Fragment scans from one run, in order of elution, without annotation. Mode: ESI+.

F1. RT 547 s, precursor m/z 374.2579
mass = np.array([85.1063, 93.0723, 95.0885, 98.9794, 106.0666, 112.0293, 112.0847, 121.0345, 123.0295, 123.1142, 131.0034, 149.0081, 183.1199, 206.1296, 223.0449, 244.1459, 245.2277, 248.1424, 263.2305, 265.2593, 283.0824, 319.1834, 337.2027, 338.2106, 341.1869, 355.2088, 356.2843, 374.2570])
abundance = np.array([3, 4, 3, 5, 13, 4, 4, 8, 5, 3, 12, 8, 4, 10, 3, 3, 6, 4, 20, 4, 4, 4, 25, 4, 4, 9, 4, 100])

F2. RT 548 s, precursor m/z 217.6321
mass = np.array([83.0254, 83.0870, 95.0856, 105.0733, 121.0779, 130.9999, 135.0005, 149.0133, 149.1279, 150.0160, 161.1363, 167.0203, 175.1528, 197.1160, 206.1247, 207.1749, 215.1274])
abundance = np.array([7, 7, 11, 8, 7, 45, 7, 29, 5, 6, 9, 19, 5, 49, 100, 4, 3])

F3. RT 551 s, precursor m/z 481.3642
mass = np.array([79.0602, 81.0729, 86.8927, 87.0163, 116.0524, 119.0845, 123.1034, 177.1114, 253.1164, 283.1742, 299.2302, 308.3290, 313.2513, 325.2126, 326.3368, 329.2531, 330.2460, 345.2415, 348.2093, 362.2948, 387.2874, 429.4763, 430.7369, 465.3248, 465.3758, 479.2959, 479.3635, 481.3619])
abundance = np.array([3, 3, 3, 3, 3, 3, 4, 3, 3, 9, 3, 7, 3, 3, 3, 4, 4, 3, 3, 3, 4, 4, 4, 3, 4, 18, 9, 100])

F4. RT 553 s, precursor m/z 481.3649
mass = np.array([104.0547, 105.1095, 133.0819, 133.9432, 136.1222, 142.9748, 157.0994, 157.1214, 160.1165, 161.0316, 165.0879, 176.1121, 187.0367, 189.0442, 221.0636, 262.1360, 283.1689, 289.2204, 308.3242, 315.2208, 329.2438, 330.2503, 405.3455, 445.3156, 460.6922, 461.3503, 479.3177, 481.3618])
abundance = np.array([2, 2, 3, 3, 2, 2, 2, 3, 2, 3, 2, 3, 7, 5, 3, 2, 10, 2, 8, 3, 4, 3, 2, 2, 3, 2, 18, 100])

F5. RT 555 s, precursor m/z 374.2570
mass = np.array([81.0728, 85.0663, 109.0974, 110.1046, 123.1236, 131.0035, 133.0762, 149.0119, 167.0201, 169.0991, 177.1537, 196.0745, 197.1205, 207.1268, 246.2244, 263.2025, 263.2364, 301.0530, 319.1910, 320.1973, 337.2031, 337.2798, 338.1894, 338.2162, 355.2194, 355.2623, 356.2172, 374.2581])
abundance = np.array([3, 2, 2, 2, 2, 4, 2, 10, 4, 2, 2, 2, 4, 3, 3, 2, 14, 3, 3, 3, 25, 3, 2, 5, 4, 2, 3, 100])

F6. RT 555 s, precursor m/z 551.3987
mass = np.array([95.0908, 119.0851, 131.0026, 131.0634, 135.1131, 147.1190, 197.1222, 199.1370, 243.1436, 273.2189, 319.1975, 334.2282, 337.2061, 338.2021, 355.2154, 372.3847, 374.2562, 374.6802, 374.7587, 375.2592, 375.7652, 377.1905, 393.2303, 394.7642, 451.4881, 548.3441, 548.3958, 549.3598])
abundance = np.array([7, 7, 14, 6, 7, 6, 11, 6, 8, 6, 22, 6, 37, 11, 9, 8, 100, 7, 38, 34, 6, 8, 6, 7, 6, 13, 5, 17])

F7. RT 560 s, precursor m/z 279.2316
mass = np.array([93.0714, 97.0166, 109.1056, 115.0578, 119.0846, 124.1240, 194.9837, 205.1054, 225.0392, 233.1225, 243.2125, 249.1667, 261.2090, 277.2090, 279.2287])
abundance = np.array([10, 8, 10, 10, 15, 17, 8, 8, 8, 10, 10, 15, 5, 7, 100])

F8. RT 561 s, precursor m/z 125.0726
mass = np.array([78.0361, 84.9624, 97.0770, 125.0751])
abundance = np.array([47, 25, 22, 100])

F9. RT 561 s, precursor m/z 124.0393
mass = np.array([116.9730, 124.0400])
abundance = np.array([3, 100])

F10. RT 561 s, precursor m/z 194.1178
mass = np.array([95.0877, 135.0440, 152.9924, 153.1439, 175.1228, 194.1196])
abundance = np.array([5, 51, 10, 10, 7, 100])

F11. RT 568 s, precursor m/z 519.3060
mass = np.array([119.0846, 136.0465, 142.0262, 142.9374, 143.0878, 154.0771, 158.9777, 176.9933, 187.0360, 191.1780, 195.0037, 230.2092, 251.0318, 285.2006, 360.2380, 406.1750, 417.3285, 419.3361, 473.3195, 481.3646, 499.3333, 501.3507, 507.5084, 516.3603, 517.3512, 517.3746, 517.5142, 519.3037])
abundance = np.array([7, 8, 17, 8, 6, 6, 7, 7, 6, 5, 7, 6, 9, 7, 5, 7, 7, 7, 6, 8, 9, 5, 7, 41, 32, 31, 8, 100])

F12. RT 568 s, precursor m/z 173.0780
mass = np.array([99.0025, 131.9359, 133.9709, 136.0955, 154.9667, 173.0797])
abundance = np.array([9, 15, 8, 12, 9, 100])

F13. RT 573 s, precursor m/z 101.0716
mass = np.array([88.5606, 97.0298, 98.0081, 101.0732])
abundance = np.array([6, 16, 13, 100])

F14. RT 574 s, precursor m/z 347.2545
mass = np.array([133.0657, 137.1342, 149.1118, 210.9501, 223.0553, 241.1287, 256.0177, 266.1345, 283.1623, 286.1525, 298.9934, 301.2106, 302.1376, 302.6677, 313.2021, 329.2160, 331.2827, 334.2274, 336.1926, 345.2202, 347.2543])
abundance = np.array([12, 9, 10, 10, 10, 12, 6, 14, 6, 8, 10, 7, 8, 14, 8, 5, 20, 11, 5, 22, 100])

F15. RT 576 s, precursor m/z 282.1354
mass = np.array([135.1078, 149.0327, 151.0876, 153.1320, 168.9944, 193.0762, 193.1223, 194.0801, 195.0890, 202.1004, 206.0885, 216.1135, 219.2001, 222.1121, 229.1245, 231.1203, 234.1069, 241.1390, 242.0904, 242.1366, 243.1137, 247.1362, 251.9891, 252.1258, 264.1044, 264.1299, 265.2482, 282.1381])
abundance = np.array([9, 10, 7, 8, 7, 16, 8, 11, 7, 7, 16, 9, 9, 28, 16, 9, 16, 14, 7, 10, 8, 9, 11, 100, 13, 25, 8, 25])

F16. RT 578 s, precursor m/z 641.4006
mass = np.array([81.0715, 97.0242, 131.0326, 137.1281, 163.1525, 177.1238, 178.1721, 191.1042, 197.9823, 203.1765, 209.1292, 217.0298, 304.1828, 313.2751, 382.1953, 385.2341, 411.2164, 416.2146, 447.3144, 447.3567, 465.3656, 466.3719, 493.2620, 494.2735, 624.3928, 638.4142, 639.4136, 641.4039])
abundance = np.array([6, 5, 5, 4, 4, 4, 5, 6, 4, 5, 5, 11, 4, 4, 4, 5, 4, 4, 5, 19, 38, 17, 5, 4, 4, 5, 7, 100])

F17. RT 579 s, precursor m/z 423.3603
mass = np.array([81.0708, 109.1027, 111.1200, 121.1000, 135.1176, 141.1272, 150.1345, 157.0969, 159.1198, 165.0914, 181.0962, 184.9496, 189.1585, 201.1666, 215.1772, 240.1281, 246.2238, 256.2579, 269.2264, 301.2982, 335.2749, 343.2972, 350.7597, 355.2864, 367.2085, 409.6913, 421.0764, 423.3665])
abundance = np.array([26, 26, 18, 27, 35, 14, 13, 15, 21, 14, 15, 20, 25, 20, 18, 15, 16, 14, 14, 16, 15, 18, 14, 15, 17, 19, 14, 100])

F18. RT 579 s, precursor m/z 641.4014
mass = np.array([124.0863, 149.0558, 159.0354, 165.1628, 175.0283, 189.1627, 191.1009, 217.0241, 232.9128, 310.1872, 358.2576, 400.1982, 413.3469, 417.2255, 439.7248, 447.2591, 447.3519, 448.3653, 465.3652, 466.1973, 466.3655, 482.8041, 496.4188, 529.4516, 530.4565, 574.2613, 625.6258, 641.4037])
abundance = np.array([6, 5, 4, 4, 4, 4, 4, 8, 4, 6, 5, 4, 5, 5, 5, 4, 9, 5, 55, 4, 8, 4, 4, 7, 4, 4, 4, 100])

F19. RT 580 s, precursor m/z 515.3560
mass = np.array([142.0259, 176.1083, 176.9966, 223.0398, 230.0458, 231.1415, 307.2712, 313.2090, 313.2745, 330.1878, 331.2166, 350.2612, 350.7618, 353.1320, 359.2620, 361.1506, 370.7689, 371.2623, 387.2372, 407.7566, 473.2952, 475.3132, 512.2802, 512.3775, 512.4357, 513.3436, 513.4206, 515.3514])
abundance = np.array([100, 6, 4, 5, 5, 4, 3, 8, 8, 4, 5, 32, 10, 6, 5, 4, 4, 3, 8, 4, 11, 5, 7, 9, 4, 28, 5, 73])

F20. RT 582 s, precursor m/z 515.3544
mass = np.array([117.0722, 123.1166, 139.0471, 142.0273, 173.1412, 197.0820, 212.1423, 231.1489, 287.2167, 313.2041, 331.2209, 348.2737, 349.2354, 350.2553, 350.7632, 352.2597, 362.7625, 467.2152, 472.2455, 473.2887, 483.1830, 495.3056, 512.3040, 512.3755, 512.4626, 513.3359, 513.4699, 515.3536])
abundance = np.array([2, 3, 2, 41, 2, 2, 2, 4, 3, 4, 3, 3, 4, 28, 6, 2, 2, 2, 3, 2, 2, 3, 3, 8, 2, 18, 3, 100])

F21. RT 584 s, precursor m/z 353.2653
mass = np.array([83.0836, 109.1025, 111.1195, 130.8704, 156.0379, 185.0087, 185.1326, 187.0967, 210.1172, 213.1363, 231.0665, 265.2496, 301.1911, 311.1490, 331.2875, 332.1680, 349.8369, 351.2278, 351.7495, 353.2624])
abundance = np.array([6, 9, 5, 6, 9, 6, 5, 7, 6, 6, 8, 5, 7, 5, 7, 5, 6, 29, 8, 100])

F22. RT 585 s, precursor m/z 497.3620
mass = np.array([109.1012, 140.0654, 142.0285, 155.0087, 206.0902, 210.0837, 229.0494, 283.1761, 295.2255, 306.2593, 322.3474, 323.3491, 340.3514, 379.2790, 409.3109, 411.2851, 420.3165, 451.3154, 453.3469, 454.2025, 462.3105, 476.3495, 484.9995, 494.3600, 495.2194, 495.2647, 495.3519, 497.3610])
abundance = np.array([2, 6, 2, 5, 2, 2, 7, 8, 2, 2, 14, 6, 3, 2, 2, 2, 6, 3, 3, 2, 2, 2, 2, 25, 2, 2, 31, 100])

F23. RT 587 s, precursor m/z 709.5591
mass = np.array([119.0872, 161.1319, 184.0734, 205.1190, 206.0758, 216.9352, 231.1456, 245.1451, 277.2173, 353.2651, 354.2701, 355.2791, 363.2636, 364.2765, 367.2677, 376.7728, 377.2743, 377.7516, 379.2831, 380.1570, 380.2840, 528.9073, 532.4333, 541.4174, 541.9103, 542.4275, 595.3975, 707.4724])
abundance = np.array([2, 3, 5, 3, 3, 3, 5, 3, 3, 100, 25, 4, 7, 4, 3, 4, 7, 3, 73, 2, 15, 6, 3, 3, 6, 3, 3, 4])

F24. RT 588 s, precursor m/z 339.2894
mass = np.array([77.0427, 81.0682, 97.0675, 97.0917, 111.0799, 111.1150, 123.1154, 125.0944, 133.1038, 135.1143, 141.1288, 149.1301, 172.1192, 179.1032, 184.1427, 241.2368, 247.2390, 249.1452, 277.0011, 278.2541, 314.1845, 321.2084, 322.2766, 337.2303, 339.2867])
abundance = np.array([4, 3, 3, 3, 3, 4, 4, 3, 3, 4, 4, 4, 4, 3, 6, 4, 7, 5, 3, 3, 3, 3, 11, 4, 100])

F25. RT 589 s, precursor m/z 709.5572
mass = np.array([175.1540, 247.1712, 275.0768, 276.0409, 294.1223, 339.3020, 347.7574, 350.2742, 353.1032, 353.2663, 354.0392, 354.2672, 356.1766, 363.2612, 371.7750, 376.7750, 377.2725, 379.2832, 380.2764, 381.2381, 413.2189, 497.1859, 520.2669, 528.8960, 545.3932, 691.4827, 706.4844, 707.4608])
abundance = np.array([3, 4, 2, 2, 2, 4, 3, 3, 3, 100, 3, 23, 2, 3, 3, 10, 5, 73, 23, 3, 3, 3, 2, 2, 3, 2, 3, 3])

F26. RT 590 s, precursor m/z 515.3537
mass = np.array([110.0055, 123.1063, 142.0261, 153.1305, 180.0432, 218.0995, 249.1953, 251.0413, 291.2586, 300.2839, 318.2103, 341.3174, 348.2096, 350.2086, 363.2427, 363.2729, 371.3569, 419.2513, 476.3758, 479.2423, 497.3395, 498.3712, 512.2801, 512.3483, 513.2422, 513.3214, 513.4216, 515.3535])
abundance = np.array([2, 2, 29, 2, 2, 2, 2, 2, 2, 3, 2, 2, 2, 2, 2, 2, 2, 3, 2, 2, 4, 2, 3, 3, 2, 57, 2, 100])

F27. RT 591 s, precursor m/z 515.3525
mass = np.array([93.0710, 125.0842, 142.0292, 159.1211, 191.1045, 207.1435, 215.0168, 234.0797, 236.0325, 251.0446, 261.0066, 271.1445, 287.1975, 336.7420, 340.7208, 341.3112, 350.7578, 357.2928, 363.1695, 364.1723, 379.3573, 448.3771, 457.2552, 479.2912, 495.1768, 497.3458, 513.3253, 515.3502])
abundance = np.array([2, 2, 15, 2, 7, 2, 3, 5, 2, 2, 2, 2, 2, 3, 3, 3, 4, 2, 3, 3, 2, 2, 3, 2, 2, 2, 54, 100])

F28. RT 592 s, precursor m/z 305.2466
mass = np.array([92.0586, 93.0710, 95.0876, 119.0861, 121.0984, 147.0822, 147.1133, 150.0981, 157.1001, 165.1308, 177.0676, 177.1654, 191.1877, 193.1174, 203.1779, 215.1818, 235.1708, 269.2158, 270.2307, 279.1549, 281.1014, 287.1999, 287.2267, 288.2346, 303.1233, 303.2292, 303.3078, 305.2510])
abundance = np.array([7, 12, 5, 9, 12, 7, 12, 8, 10, 9, 5, 5, 14, 10, 6, 10, 13, 9, 8, 10, 7, 6, 11, 12, 9, 6, 5, 100])

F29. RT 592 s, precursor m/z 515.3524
mass = np.array([117.0696, 142.0260, 143.0223, 190.0187, 191.1023, 191.1850, 193.1940, 204.0818, 231.1419, 238.2573, 243.1219, 339.2219, 339.2949, 355.2956, 363.1743, 363.2700, 363.3257, 364.2662, 471.3431, 473.3081, 484.3409, 497.3448, 498.3441, 512.3580, 512.4376, 513.2057, 513.3209, 515.3502])
abundance = np.array([2, 4, 2, 2, 2, 2, 2, 1, 1, 2, 2, 2, 1, 2, 1, 2, 2, 2, 2, 1, 2, 2, 2, 5, 2, 2, 48, 100])

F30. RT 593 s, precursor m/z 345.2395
mass = np.array([111.9850, 139.1459, 148.0781, 152.9696, 163.0732, 184.0739, 202.1490, 208.0173, 217.0424, 217.0779, 226.1422, 233.2295, 234.9691, 237.1429, 240.2728, 245.2284, 248.0811, 249.1463, 273.1415, 310.2761, 321.2189, 327.1914, 341.2073, 343.1514, 343.2033, 343.2240, 343.2585, 345.2404])
abundance = np.array([5, 7, 5, 4, 7, 6, 5, 4, 4, 5, 4, 4, 3, 6, 5, 9, 5, 6, 3, 5, 5, 4, 6, 4, 7, 9, 4, 100])

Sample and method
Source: Mus musculus
Mass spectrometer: maXis
Preparation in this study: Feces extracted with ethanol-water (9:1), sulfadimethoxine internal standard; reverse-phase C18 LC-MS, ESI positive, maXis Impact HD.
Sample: material: feces; genotype: Iga knockout; health: T1d, NASH driven HCC, no IgA; time: 6 months; treatment: high-fat diet; strain: C57Bl/6; extract: ethanol-water (9:1); method: reverse phase C18, ESI positive, maXis Impact HD; antibiotics: none
Data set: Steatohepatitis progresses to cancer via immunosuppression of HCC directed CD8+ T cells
